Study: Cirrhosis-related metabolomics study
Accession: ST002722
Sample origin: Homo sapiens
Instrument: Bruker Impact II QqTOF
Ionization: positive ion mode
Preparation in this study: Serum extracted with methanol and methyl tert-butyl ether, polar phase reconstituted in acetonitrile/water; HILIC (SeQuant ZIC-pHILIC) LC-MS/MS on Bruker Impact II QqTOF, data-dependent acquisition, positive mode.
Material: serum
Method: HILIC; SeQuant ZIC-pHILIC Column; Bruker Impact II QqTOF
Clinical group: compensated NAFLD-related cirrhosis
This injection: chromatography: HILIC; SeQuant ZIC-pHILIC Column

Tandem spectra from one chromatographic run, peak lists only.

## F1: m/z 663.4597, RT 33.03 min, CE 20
strong (>30%): 663.457

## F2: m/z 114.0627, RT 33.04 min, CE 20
strong (>30%): 70.065 114.066

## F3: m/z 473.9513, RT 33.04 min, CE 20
strong (>30%): 473.956

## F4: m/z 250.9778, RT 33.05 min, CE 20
strong (>30%): 223.975 241.987 196.964

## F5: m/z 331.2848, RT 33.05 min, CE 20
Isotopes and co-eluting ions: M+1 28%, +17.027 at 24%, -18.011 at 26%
strong (>30%): 91.054
medium (5-30%): 149.023

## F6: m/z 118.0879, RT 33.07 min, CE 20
strong (>30%): 72.081

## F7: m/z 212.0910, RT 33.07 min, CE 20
strong (>30%): 89.059

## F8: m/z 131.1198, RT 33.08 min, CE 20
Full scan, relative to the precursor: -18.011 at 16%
strong (>30%): 86.096
medium (5-30%): 131.117

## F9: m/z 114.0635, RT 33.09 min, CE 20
strong (>30%): 70.065 114.066

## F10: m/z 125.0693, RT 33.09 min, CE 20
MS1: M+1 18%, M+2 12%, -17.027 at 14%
strong (>30%): 125.071 84.044

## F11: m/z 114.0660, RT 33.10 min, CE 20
strong (>30%): 70.065 114.066

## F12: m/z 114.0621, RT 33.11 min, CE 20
strong (>30%): 114.066 70.065

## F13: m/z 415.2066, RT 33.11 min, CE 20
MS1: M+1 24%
strong (>30%): 119.084

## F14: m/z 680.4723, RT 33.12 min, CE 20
strong (>30%): 663.453 664.458
medium (5-30%): 607.391 665.463 608.396

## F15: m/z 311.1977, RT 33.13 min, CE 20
strong (>30%): 91.054
medium (5-30%): 149.024 311.202

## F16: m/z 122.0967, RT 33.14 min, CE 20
strong (>30%): 122.095

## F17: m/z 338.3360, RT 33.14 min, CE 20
strong (>30%): 90.055

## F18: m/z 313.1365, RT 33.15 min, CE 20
strong (>30%): 91.054 149.023
medium (5-30%): 311.202

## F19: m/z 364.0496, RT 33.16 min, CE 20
strong (>30%): 114.066

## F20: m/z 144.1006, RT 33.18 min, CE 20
strong (>30%): 98.097

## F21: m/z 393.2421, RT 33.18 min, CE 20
strong (>30%): 149.023

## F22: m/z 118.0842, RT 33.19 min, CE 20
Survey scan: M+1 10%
strong (>30%): 72.080

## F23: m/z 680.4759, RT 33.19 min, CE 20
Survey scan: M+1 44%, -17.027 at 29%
strong (>30%): 663.455 664.457
medium (5-30%): 607.394 665.461 608.395

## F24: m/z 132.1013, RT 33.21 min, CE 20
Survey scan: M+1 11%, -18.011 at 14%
strong (>30%): 86.096

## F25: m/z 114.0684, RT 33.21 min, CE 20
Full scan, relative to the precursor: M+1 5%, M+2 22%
strong (>30%): 70.065 114.065

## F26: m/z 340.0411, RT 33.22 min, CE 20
strong (>30%): 90.055 338.342

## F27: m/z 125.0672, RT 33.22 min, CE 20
strong (>30%): 125.072

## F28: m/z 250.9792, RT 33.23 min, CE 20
strong (>30%): 223.975 241.987 196.965

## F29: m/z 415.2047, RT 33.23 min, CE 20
strong (>30%): 119.085 135.080

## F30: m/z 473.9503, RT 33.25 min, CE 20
strong (>30%): 473.957

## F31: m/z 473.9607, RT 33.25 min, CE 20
strong (>30%): 473.960 464.959

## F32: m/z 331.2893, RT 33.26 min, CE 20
strong (>30%): 91.054

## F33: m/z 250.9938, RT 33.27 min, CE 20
strong (>30%): 223.976 196.964 241.985

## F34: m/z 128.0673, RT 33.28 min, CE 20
strong (>30%): 84.080

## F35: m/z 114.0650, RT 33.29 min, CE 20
strong (>30%): 70.065 114.067

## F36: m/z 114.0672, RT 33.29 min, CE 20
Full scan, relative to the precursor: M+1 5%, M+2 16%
strong (>30%): 114.066 70.065

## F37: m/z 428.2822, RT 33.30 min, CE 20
strong (>30%): 119.085 313.274 393.243 415.212 155.010 114.067

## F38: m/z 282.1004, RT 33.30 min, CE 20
strong (>30%): 282.100 73.028

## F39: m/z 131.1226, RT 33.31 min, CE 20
strong (>30%): 86.096

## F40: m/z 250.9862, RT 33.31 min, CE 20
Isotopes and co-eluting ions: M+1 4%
strong (>30%): 223.975 241.985 196.964 250.986

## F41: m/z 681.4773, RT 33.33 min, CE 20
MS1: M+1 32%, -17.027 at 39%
strong (>30%): 663.455 664.456
medium (5-30%): 607.393 665.459 608.396

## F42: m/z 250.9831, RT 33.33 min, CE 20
strong (>30%): 241.987 196.963 223.975 250.986

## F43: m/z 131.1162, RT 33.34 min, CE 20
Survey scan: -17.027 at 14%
strong (>30%): 86.097

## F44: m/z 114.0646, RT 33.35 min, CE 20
strong (>30%): 70.065 114.065

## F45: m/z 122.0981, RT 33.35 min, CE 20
strong (>30%): 122.096

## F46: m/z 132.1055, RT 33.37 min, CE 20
strong (>30%): 86.096

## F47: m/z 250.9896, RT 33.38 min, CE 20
strong (>30%): 223.975 241.987 196.965 250.988

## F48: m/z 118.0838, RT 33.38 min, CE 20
strong (>30%): 72.080

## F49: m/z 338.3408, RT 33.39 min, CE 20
strong (>30%): 338.342 90.055

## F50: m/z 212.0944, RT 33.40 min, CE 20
strong (>30%): 212.095

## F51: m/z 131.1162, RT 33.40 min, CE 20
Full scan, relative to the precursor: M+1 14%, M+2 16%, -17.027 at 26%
strong (>30%): 86.096

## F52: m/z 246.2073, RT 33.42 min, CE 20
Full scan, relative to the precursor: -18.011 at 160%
strong (>30%): 246.206

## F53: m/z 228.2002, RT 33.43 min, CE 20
strong (>30%): 95.086 109.101 67.054 69.070

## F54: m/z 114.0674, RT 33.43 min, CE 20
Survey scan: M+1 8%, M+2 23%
strong (>30%): 114.066 70.065

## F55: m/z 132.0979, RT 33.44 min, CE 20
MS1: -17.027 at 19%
strong (>30%): 86.096
medium (5-30%): 69.070

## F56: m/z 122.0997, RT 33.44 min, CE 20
strong (>30%): 122.096

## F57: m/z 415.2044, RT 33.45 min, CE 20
strong (>30%): 119.085

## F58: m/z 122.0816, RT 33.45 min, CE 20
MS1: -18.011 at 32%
strong (>30%): 122.096

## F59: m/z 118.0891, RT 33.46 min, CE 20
strong (>30%): 72.081

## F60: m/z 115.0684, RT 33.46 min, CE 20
strong (>30%): 72.081 70.066

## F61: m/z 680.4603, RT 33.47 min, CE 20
strong (>30%): 663.457 664.460
medium (5-30%): 607.390 665.468 608.402

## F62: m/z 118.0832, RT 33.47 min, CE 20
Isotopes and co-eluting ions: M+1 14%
strong (>30%): 72.081

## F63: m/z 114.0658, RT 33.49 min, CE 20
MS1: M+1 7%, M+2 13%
strong (>30%): 114.066 70.065

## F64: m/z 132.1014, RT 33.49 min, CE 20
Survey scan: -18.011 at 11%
strong (>30%): 86.096

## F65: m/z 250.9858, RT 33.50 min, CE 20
strong (>30%): 223.976 241.986 250.986 196.963

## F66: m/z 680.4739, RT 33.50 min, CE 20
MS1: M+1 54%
strong (>30%): 663.455 664.460
medium (5-30%): 607.396 665.462

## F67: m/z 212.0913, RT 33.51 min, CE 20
strong (>30%): 212.093

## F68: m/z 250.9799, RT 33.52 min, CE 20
strong (>30%): 223.976 241.986 196.964

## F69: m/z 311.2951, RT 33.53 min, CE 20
strong (>30%): 91.054 149.023

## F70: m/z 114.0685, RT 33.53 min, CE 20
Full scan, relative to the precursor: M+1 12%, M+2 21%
strong (>30%): 114.066 70.065

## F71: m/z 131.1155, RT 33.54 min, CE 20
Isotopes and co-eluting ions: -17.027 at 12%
strong (>30%): 86.097
medium (5-30%): 89.071 131.116

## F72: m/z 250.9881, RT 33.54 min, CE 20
strong (>30%): 223.975 241.988 250.986 196.964

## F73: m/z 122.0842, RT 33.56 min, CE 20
strong (>30%): 122.095

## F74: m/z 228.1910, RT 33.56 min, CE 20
strong (>30%): 95.085 67.054 109.100 81.069

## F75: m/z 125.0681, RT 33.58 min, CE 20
strong (>30%): 125.071 84.044

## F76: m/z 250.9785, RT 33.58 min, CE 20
strong (>30%): 223.975 241.987 196.964

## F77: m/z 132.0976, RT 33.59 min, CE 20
strong (>30%): 86.096

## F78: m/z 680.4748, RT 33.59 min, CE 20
strong (>30%): 663.455 664.460
medium (5-30%): 607.389 608.396 665.459

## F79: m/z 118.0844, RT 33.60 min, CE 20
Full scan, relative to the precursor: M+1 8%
strong (>30%): 72.081
medium (5-30%): 70.065

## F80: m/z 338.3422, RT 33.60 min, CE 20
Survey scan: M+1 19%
strong (>30%): 338.343 90.055

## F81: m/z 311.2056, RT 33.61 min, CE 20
strong (>30%): 91.055 149.021

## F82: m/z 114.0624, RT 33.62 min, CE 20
strong (>30%): 70.065 114.066

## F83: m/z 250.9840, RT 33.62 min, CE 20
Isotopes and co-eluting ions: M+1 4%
strong (>30%): 223.975 241.986 196.964 250.986

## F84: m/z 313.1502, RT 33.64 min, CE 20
strong (>30%): 91.054 149.023
medium (5-30%): 311.200

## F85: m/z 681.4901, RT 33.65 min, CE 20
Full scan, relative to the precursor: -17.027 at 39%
strong (>30%): 663.454 664.459
medium (5-30%): 607.391 665.466

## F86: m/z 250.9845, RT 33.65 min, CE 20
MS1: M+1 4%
strong (>30%): 223.974 241.985 250.987 196.963

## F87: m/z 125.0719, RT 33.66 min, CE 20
strong (>30%): 108.044

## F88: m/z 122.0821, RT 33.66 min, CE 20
strong (>30%): 122.096

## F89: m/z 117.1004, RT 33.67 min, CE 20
strong (>30%): 72.081 70.065

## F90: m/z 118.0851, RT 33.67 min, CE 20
strong (>30%): 72.080
medium (5-30%): 70.065

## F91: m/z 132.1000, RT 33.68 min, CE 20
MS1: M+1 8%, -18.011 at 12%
strong (>30%): 86.096
